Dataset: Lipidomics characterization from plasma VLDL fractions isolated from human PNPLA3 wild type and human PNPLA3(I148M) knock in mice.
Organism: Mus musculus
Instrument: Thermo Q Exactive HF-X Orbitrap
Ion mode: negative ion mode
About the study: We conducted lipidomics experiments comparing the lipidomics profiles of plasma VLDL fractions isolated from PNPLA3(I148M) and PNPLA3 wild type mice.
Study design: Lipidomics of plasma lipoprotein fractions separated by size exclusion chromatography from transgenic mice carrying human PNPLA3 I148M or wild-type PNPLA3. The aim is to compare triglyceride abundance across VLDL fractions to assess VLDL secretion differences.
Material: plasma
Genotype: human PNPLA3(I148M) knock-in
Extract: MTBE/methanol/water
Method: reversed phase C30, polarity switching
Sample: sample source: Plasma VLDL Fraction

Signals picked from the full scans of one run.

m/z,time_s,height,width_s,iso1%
224.9554,1214,1.3e5,21,-
333.9384,1214,6.8e4,10,-
346.8724,1215,1.7e5,24,-
731.6233,1215,1.0e5,32,-
315.0821,1215,8.1e4,16,-
249.1169,1215,7.4e4,7,-
624.8594,1215,5.6e4,7,-
300.0817,1216,1.0e5,43,-
568.8929,1216,7.3e4,29,-
228.9054,1217,1.2e5,3,-
553.5025,1217,9.5e4,13,-
484.9554,1217,9.1e4,17,-
314.1090,1217,7.4e4,7,-
221.1544,1217,6.7e4,7,-
232.9319,1218,1.6e5,16,-
224.9574,1218,1.6e5,35,-
762.6025,1218,1.4e5,52,-
317.9657,1218,1.0e5,53,-
249.1196,1218,8.7e4,62,-
624.6029,1218,7.9e4,8,-
212.9878,1219,6.7e4,7,-
219.0985,1219,6.1e4,6,-
458.8947,1219,5.9e4,18,-
348.8700,1220,1.4e5,30,-
384.0836,1220,7.9e4,4,-
457.3890,1220,9.3e4,18,-
556.8723,1220,7.2e4,4,-
247.0941,1220,6.9e4,12,-
525.4710,1221,9.9e4,45,-
514.8939,1221,7.2e4,11,-
653.6091,1223,8.1e4,15,-
649.6515,1223,5.7e4,11,-
736.5871,1224,7.1e4,19,-
301.5278,1224,6.2e4,11,-
486.4242,1224,6.1e4,8,-
731.6236,1225,1.1e5,12,-
225.8971,1225,1.0e5,25,-
358.0863,1225,9.5e4,39,-
442.8948,1225,8.8e4,45,-
457.1671,1225,8.6e4,26,-
